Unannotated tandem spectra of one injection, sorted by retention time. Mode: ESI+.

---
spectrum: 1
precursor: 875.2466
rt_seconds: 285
mz_values: [133.0820, 89.0571, 177.1069, 124.0771, 102.0648, 146.0899, 87.0415, 155.0949, 221.1316, 168.1024]
intensity_values: [100, 53, 49, 35, 26, 25, 15, 15, 14, 9]

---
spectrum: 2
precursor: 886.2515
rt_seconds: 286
mz_values: [133.0821, 177.1070, 89.0571, 124.0772, 146.0898, 102.0647, 155.0949, 221.1314, 87.0417, 168.1023]
intensity_values: [100, 51, 46, 33, 24, 23, 15, 14, 12, 10]

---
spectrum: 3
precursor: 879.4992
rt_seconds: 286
mz_values: [133.0820, 89.0572, 177.1070, 124.0773, 102.0647, 146.0899, 87.0417, 155.0949, 221.1314, 80.0526]
intensity_values: [100, 52, 48, 34, 26, 24, 14, 14, 12, 9]

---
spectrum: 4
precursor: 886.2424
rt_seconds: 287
mz_values: [133.0802, 89.0560, 177.1045, 124.0756, 102.0634, 146.0879, 155.0930, 87.0403, 221.1287, 168.0999]
intensity_values: [100, 53, 46, 34, 25, 24, 14, 14, 14, 9]

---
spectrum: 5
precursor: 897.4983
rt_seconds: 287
mz_values: [133.0804, 177.1047, 89.0560, 124.0757, 102.0635, 146.0879, 155.0927, 221.1289, 87.0405, 168.0999]
intensity_values: [100, 51, 48, 33, 24, 23, 15, 13, 13, 10]

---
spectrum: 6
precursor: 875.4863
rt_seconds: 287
mz_values: [133.0803, 89.0560, 177.1045, 124.0756, 102.0633, 146.0882, 155.0926, 87.0405, 221.1288, 168.1000]
intensity_values: [100, 53, 47, 35, 28, 25, 16, 13, 12, 9]

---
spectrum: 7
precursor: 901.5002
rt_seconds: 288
mz_values: [133.0803, 89.0560, 177.1046, 124.0755, 102.0633, 146.0879, 155.0930, 87.0403, 221.1284, 168.0996]
intensity_values: [100, 51, 50, 32, 23, 21, 14, 13, 13, 9]

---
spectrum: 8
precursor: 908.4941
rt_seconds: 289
mz_values: [133.0788, 177.1025, 89.0550, 124.0742, 102.0621, 146.0862, 155.0911, 87.0396, 221.1260, 168.0979]
intensity_values: [100, 50, 49, 33, 23, 23, 15, 14, 14, 9]

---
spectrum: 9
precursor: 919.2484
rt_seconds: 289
mz_values: [133.0787, 177.1026, 89.0550, 124.0742, 146.0860, 102.0622, 155.0912, 221.1262, 87.0393, 168.0982]
intensity_values: [100, 54, 45, 31, 23, 22, 16, 15, 12, 11]

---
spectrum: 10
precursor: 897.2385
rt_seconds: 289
mz_values: [133.0788, 89.0549, 177.1026, 124.0740, 146.0864, 102.0623, 155.0911, 87.0393, 221.1262, 168.0979]
intensity_values: [100, 49, 48, 33, 25, 24, 17, 14, 13, 9]

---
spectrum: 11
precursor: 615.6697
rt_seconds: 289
mz_values: [133.0788, 89.0550, 124.0742, 102.0621, 177.1026, 73.0248, 146.0863, 80.0505, 87.0394, 155.0911]
intensity_values: [100, 68, 47, 43, 36, 23, 21, 20, 16, 11]

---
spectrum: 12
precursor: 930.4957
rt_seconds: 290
mz_values: [133.0774, 177.1007, 89.0540, 124.0729, 146.0848, 102.0613, 155.0894, 221.1240, 87.0386, 168.0964]
intensity_values: [100, 50, 49, 31, 22, 21, 15, 14, 14, 10]

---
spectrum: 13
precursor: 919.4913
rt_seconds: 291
mz_values: [133.0774, 177.1009, 89.0541, 124.0730, 146.0846, 102.0611, 155.0894, 221.1242, 87.0384, 168.0965]
intensity_values: [100, 50, 48, 32, 24, 22, 15, 13, 13, 10]

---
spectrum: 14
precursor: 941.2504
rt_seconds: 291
mz_values: [133.0774, 177.1008, 89.0541, 124.0729, 146.0847, 102.0613, 221.1237, 155.0897, 87.0387, 168.0964]
intensity_values: [100, 53, 45, 30, 23, 20, 16, 15, 12, 11]

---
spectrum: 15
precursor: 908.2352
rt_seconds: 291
mz_values: [133.0774, 177.1008, 89.0539, 124.0730, 146.0846, 102.0612, 155.0892, 87.0387, 221.1237, 168.0965]
intensity_values: [100, 51, 48, 34, 25, 24, 14, 14, 13, 11]

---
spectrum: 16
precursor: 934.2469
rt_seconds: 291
mz_values: [133.0773, 177.1007, 89.0540, 124.0728, 102.0612, 146.0848, 155.0894, 221.1241, 87.0386, 168.0963]
intensity_values: [100, 52, 48, 31, 22, 22, 15, 14, 13, 10]

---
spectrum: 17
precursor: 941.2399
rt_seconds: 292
mz_values: [133.0760, 177.0987, 89.0530, 124.0717, 146.0829, 102.0600, 221.1217, 87.0375, 155.0880, 168.0947]
intensity_values: [100, 52, 50, 30, 24, 21, 14, 14, 13, 10]

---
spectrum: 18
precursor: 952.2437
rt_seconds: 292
mz_values: [133.0759, 177.0987, 89.0531, 124.0715, 146.0832, 102.0598, 221.1214, 155.0876, 87.0376, 168.0944]
intensity_values: [100, 55, 45, 28, 23, 19, 16, 14, 12, 10]

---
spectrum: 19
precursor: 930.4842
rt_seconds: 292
mz_values: [133.0757, 177.0987, 89.0531, 124.0714, 146.0828, 102.0601, 87.0375, 155.0877, 221.1213, 168.0942]
intensity_values: [100, 49, 47, 32, 23, 23, 14, 14, 13, 9]

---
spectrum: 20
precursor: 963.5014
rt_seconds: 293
mz_values: [133.0759, 177.0987, 89.0531, 124.0715, 146.0831, 102.0600, 221.1214, 155.0878, 87.0376, 168.0944]
intensity_values: [100, 55, 46, 29, 24, 19, 17, 14, 12, 10]

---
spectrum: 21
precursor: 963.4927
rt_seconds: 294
mz_values: [133.0745, 177.0969, 89.0521, 124.0703, 146.0817, 102.0590, 221.1191, 87.0368, 155.0862, 168.0928]
intensity_values: [100, 53, 47, 29, 22, 19, 16, 14, 14, 10]

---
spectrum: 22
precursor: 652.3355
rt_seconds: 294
mz_values: [133.0745, 89.0521, 124.0703, 102.0589, 177.0971, 146.0816, 73.0225, 80.0479, 87.0366, 155.0862]
intensity_values: [100, 65, 47, 42, 40, 25, 20, 18, 16, 13]

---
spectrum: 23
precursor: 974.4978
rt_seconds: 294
mz_values: [133.0745, 177.0969, 89.0521, 124.0703, 146.0815, 102.0588, 221.1194, 155.0862, 87.0366, 168.0929]
intensity_values: [100, 53, 46, 27, 21, 18, 17, 13, 12, 11]

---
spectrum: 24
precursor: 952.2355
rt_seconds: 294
mz_values: [133.0745, 177.0970, 89.0520, 124.0702, 146.0815, 102.0589, 221.1194, 155.0858, 87.0363, 131.0590]
intensity_values: [100, 53, 48, 33, 26, 23, 15, 14, 14, 10]

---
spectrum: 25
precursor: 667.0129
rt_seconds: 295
mz_values: [133.0754, 89.0527, 124.0711, 177.0982, 102.0598, 146.0826, 73.0230, 80.0484, 87.0373, 155.0871]
intensity_values: [100, 64, 47, 42, 40, 23, 19, 17, 17, 13]

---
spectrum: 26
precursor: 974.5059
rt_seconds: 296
mz_values: [133.0754, 177.0980, 89.0527, 124.0712, 146.0827, 102.0598, 221.1206, 155.0870, 87.0370, 168.0937]
intensity_values: [100, 52, 46, 29, 22, 20, 16, 14, 12, 10]

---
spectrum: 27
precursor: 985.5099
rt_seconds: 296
mz_values: [133.0754, 177.0983, 89.0527, 124.0711, 146.0824, 102.0598, 221.1205, 87.0373, 155.0872, 168.0939]
intensity_values: [100, 54, 45, 28, 23, 19, 15, 14, 14, 10]

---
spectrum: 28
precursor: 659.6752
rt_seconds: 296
mz_values: [133.0754, 89.0527, 124.0710, 102.0596, 177.0980, 146.0824, 80.0486, 73.0229, 87.0372, 155.0868]
intensity_values: [100, 67, 48, 43, 39, 23, 19, 19, 18, 13]

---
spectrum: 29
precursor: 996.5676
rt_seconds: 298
mz_values: [133.0826, 177.1078, 89.0577, 124.0778, 146.0905, 102.0652, 221.1324, 87.0422, 155.0955, 168.1028]
intensity_values: [100, 50, 45, 29, 23, 17, 15, 13, 12, 11]

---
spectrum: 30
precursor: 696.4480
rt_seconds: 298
mz_values: [133.0921, 89.0639, 124.0867, 177.1203, 102.0725, 146.1009, 80.0586, 73.0322, 87.0482, 155.1067]
intensity_values: [100, 62, 45, 42, 37, 25, 16, 15, 15, 13]

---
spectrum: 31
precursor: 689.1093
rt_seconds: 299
mz_values: [133.0922, 89.0638, 124.0866, 177.1203, 102.0725, 146.1008, 80.0585, 73.0321, 87.0481, 155.1068]
intensity_values: [100, 63, 44, 41, 40, 25, 17, 16, 16, 13]

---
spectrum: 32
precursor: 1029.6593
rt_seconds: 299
mz_values: [133.0920, 177.1203, 89.0639, 124.0869, 146.1007, 221.1487, 102.0722, 155.1066, 87.0482, 168.1149]
intensity_values: [100, 53, 46, 23, 20, 16, 16, 13, 12, 11]

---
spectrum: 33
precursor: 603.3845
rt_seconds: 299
mz_values: [133.0922, 89.0639, 124.0868, 102.0725, 177.1204, 73.0322, 146.1010, 80.0586, 87.0483, 155.1069]
intensity_values: [100, 73, 45, 44, 38, 26, 21, 20, 17, 10]

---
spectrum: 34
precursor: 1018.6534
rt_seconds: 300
mz_values: [133.0921, 177.1205, 89.0638, 124.0867, 146.1010, 102.0720, 221.1490, 87.0480, 155.1068, 117.0971]
intensity_values: [100, 48, 43, 27, 22, 18, 15, 13, 12, 10]

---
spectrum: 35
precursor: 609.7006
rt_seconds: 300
mz_values: [133.0967, 89.0669, 124.0909, 102.0760, 177.1264, 73.0346, 146.1060, 80.0612, 87.0512, 155.1121]
intensity_values: [100, 70, 47, 42, 40, 25, 22, 20, 17, 11]

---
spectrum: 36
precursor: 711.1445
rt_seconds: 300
mz_values: [133.0967, 89.0669, 124.0909, 177.1265, 102.0761, 146.1057, 80.0613, 87.0511, 155.1119, 73.0345]
intensity_values: [100, 60, 47, 45, 37, 26, 15, 15, 14, 14]

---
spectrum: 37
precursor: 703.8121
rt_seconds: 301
mz_values: [133.0968, 89.0670, 124.0909, 177.1263, 102.0760, 146.1059, 87.0512, 73.0346, 80.0613, 155.1116]
intensity_values: [100, 63, 46, 44, 40, 24, 17, 15, 15, 14]

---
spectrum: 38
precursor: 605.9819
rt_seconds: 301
mz_values: [133.0966, 89.0669, 124.0909, 102.0761, 177.1262, 73.0346, 80.0614, 146.1057, 87.0512, 155.1120]
intensity_values: [100, 75, 47, 46, 40, 26, 22, 22, 18, 11]

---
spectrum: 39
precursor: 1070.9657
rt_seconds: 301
mz_values: [133.0968, 177.1264, 89.0669, 124.0908, 146.1059, 221.1562, 87.0513, 102.0757, 166.1042, 144.0886]
intensity_values: [100, 51, 47, 21, 17, 16, 14, 13, 12, 11]

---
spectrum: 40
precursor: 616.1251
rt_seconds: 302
mz_values: [133.0946, 89.0656, 124.0888, 102.0745, 177.1235, 73.0335, 80.0601, 146.1035, 87.0500, 155.1095]
intensity_values: [100, 72, 45, 43, 38, 25, 21, 19, 17, 10]

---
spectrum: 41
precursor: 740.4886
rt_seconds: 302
mz_values: [133.0946, 89.0655, 177.1237, 124.0889, 102.0743, 146.1035, 87.0497, 73.0336, 80.0601, 155.1093]
intensity_values: [100, 59, 51, 43, 34, 28, 15, 14, 14, 13]

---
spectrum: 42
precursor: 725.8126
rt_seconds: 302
mz_values: [133.0946, 89.0655, 177.1237, 124.0890, 102.0742, 146.1038, 87.0497, 73.0336, 80.0601, 155.1094]
intensity_values: [100, 61, 43, 42, 40, 26, 17, 15, 14, 12]

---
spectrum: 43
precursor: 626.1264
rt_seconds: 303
mz_values: [133.0946, 89.0656, 124.0890, 102.0745, 177.1238, 73.0334, 146.1037, 80.0601, 87.0498, 155.1099]
intensity_values: [100, 75, 47, 47, 41, 23, 23, 20, 19, 12]

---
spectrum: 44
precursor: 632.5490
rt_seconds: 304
mz_values: [133.0909, 89.0631, 124.0855, 177.1188, 102.0716, 146.0995, 73.0315, 80.0577, 87.0475, 155.1051]
intensity_values: [100, 68, 45, 44, 41, 24, 20, 20, 18, 10]

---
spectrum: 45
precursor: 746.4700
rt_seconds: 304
mz_values: [133.0909, 89.0632, 177.1188, 124.0857, 102.0717, 146.0995, 87.0477, 144.0827, 166.0962, 221.1464]
intensity_values: [100, 55, 50, 37, 30, 25, 16, 15, 14, 14]

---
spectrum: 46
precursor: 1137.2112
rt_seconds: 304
mz_values: [133.0910, 177.1187, 89.0632, 144.0827, 221.1465, 166.0970, 188.1108, 146.0996, 87.0478, 159.1084]
intensity_values: [100, 53, 49, 20, 19, 19, 14, 12, 11, 10]

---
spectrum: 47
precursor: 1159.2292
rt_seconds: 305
mz_values: [133.0908, 89.0630, 177.1191, 166.0967, 221.1466, 188.1102, 144.0826, 87.0473, 117.0957, 124.0854]
intensity_values: [100, 50, 49, 20, 18, 17, 16, 13, 11, 10]

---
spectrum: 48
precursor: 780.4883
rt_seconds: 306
mz_values: [133.0915, 177.1193, 89.0634, 144.0831, 124.0860, 166.0972, 102.0720, 146.1003, 221.1468, 87.0477]
intensity_values: [100, 58, 50, 30, 29, 26, 21, 20, 20, 17]

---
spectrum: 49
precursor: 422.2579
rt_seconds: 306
mz_values: [130.0707, 299.1503, 419.2546, 168.1090, 420.2590, 180.1094, 281.1401, 131.0738, 293.1954, 239.1260]
intensity_values: [100, 52, 47, 35, 26, 26, 17, 14, 12, 12]

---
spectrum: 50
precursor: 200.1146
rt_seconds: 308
mz_values: [109.0570, 108.0491, 200.1155, 107.0776, 174.9931, 106.0695, 107.0545, 185.0894, 158.9784, 139.0174]
intensity_values: [100, 27, 24, 21, 18, 17, 14, 12, 10, 9]

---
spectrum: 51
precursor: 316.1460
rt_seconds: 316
mz_values: [180.1031, 149.0619, 240.0540, 242.0705, 222.0461, 258.0673, 105.0336, 138.0912, 181.1079, 204.0374]
intensity_values: [100, 37, 30, 20, 19, 16, 14, 14, 13, 11]

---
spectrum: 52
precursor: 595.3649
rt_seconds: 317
mz_values: [180.1085, 303.1806, 181.1118, 304.1838, 470.2794, 124.0817, 305.1952, 133.0910]
intensity_values: [100, 39, 12, 8, 7, 5, 4, 4]

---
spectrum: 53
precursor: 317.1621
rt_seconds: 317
mz_values: [180.1090, 240.0625, 149.0643, 222.0511, 242.0775, 224.0680, 124.0794, 206.0550, 105.0384, 258.0757]
intensity_values: [100, 23, 20, 18, 18, 18, 11, 11, 10, 10]

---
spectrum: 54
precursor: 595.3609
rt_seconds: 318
mz_values: [180.1070, 303.1780, 181.1103, 304.1814, 470.2756, 124.0802, 305.1922]
intensity_values: [100, 35, 12, 7, 6, 4, 4]

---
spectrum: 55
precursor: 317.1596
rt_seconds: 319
mz_values: [180.1071, 240.0611, 242.0769, 224.0653, 222.0496, 149.0646, 181.1120, 206.0564, 258.0705, 138.0957]
intensity_values: [100, 30, 25, 24, 16, 12, 12, 11, 10, 8]

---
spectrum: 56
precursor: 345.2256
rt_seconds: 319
mz_values: [285.2042, 180.1070, 345.2253, 284.2066, 146.0649, 206.0726, 219.0834, 242.0767, 286.2080, 224.0648]
intensity_values: [100, 79, 41, 38, 38, 23, 22, 19, 17, 17]

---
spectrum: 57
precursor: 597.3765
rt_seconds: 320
mz_values: [180.1073, 181.1105, 303.1785, 305.1939]
intensity_values: [100, 12, 12, 7]

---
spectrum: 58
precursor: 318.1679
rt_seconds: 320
mz_values: [180.1074, 242.0774, 224.0656, 206.0555, 181.1105, 240.0606, 138.0959, 120.0846, 258.0719, 121.0916]
intensity_values: [100, 42, 37, 19, 13, 12, 10, 7, 6, 5]

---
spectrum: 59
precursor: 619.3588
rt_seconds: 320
mz_values: [315.1759, 202.0898, 180.1071, 327.1762, 619.3607, 133.0899, 313.1603, 89.0624, 316.1792, 148.0778]
intensity_values: [100, 63, 55, 33, 25, 24, 21, 19, 18, 15]

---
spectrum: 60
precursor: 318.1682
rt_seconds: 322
mz_values: [180.1071, 242.0768, 224.0659, 206.0547, 181.1108, 240.0617, 138.0946, 121.0925, 120.0845, 222.0497]
intensity_values: [100, 39, 37, 19, 9, 9, 8, 7, 4, 4]

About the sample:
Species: Homo sapiens
Instrument: impact
Material: feces
Extract: methanol-water (1:1)
Clinical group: type 1 diabetes
Method: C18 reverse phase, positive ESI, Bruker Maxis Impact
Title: SEED Grants - - Fecal
Tags: GNPS, SEED Grants, Metabolomics, Fecal
Repository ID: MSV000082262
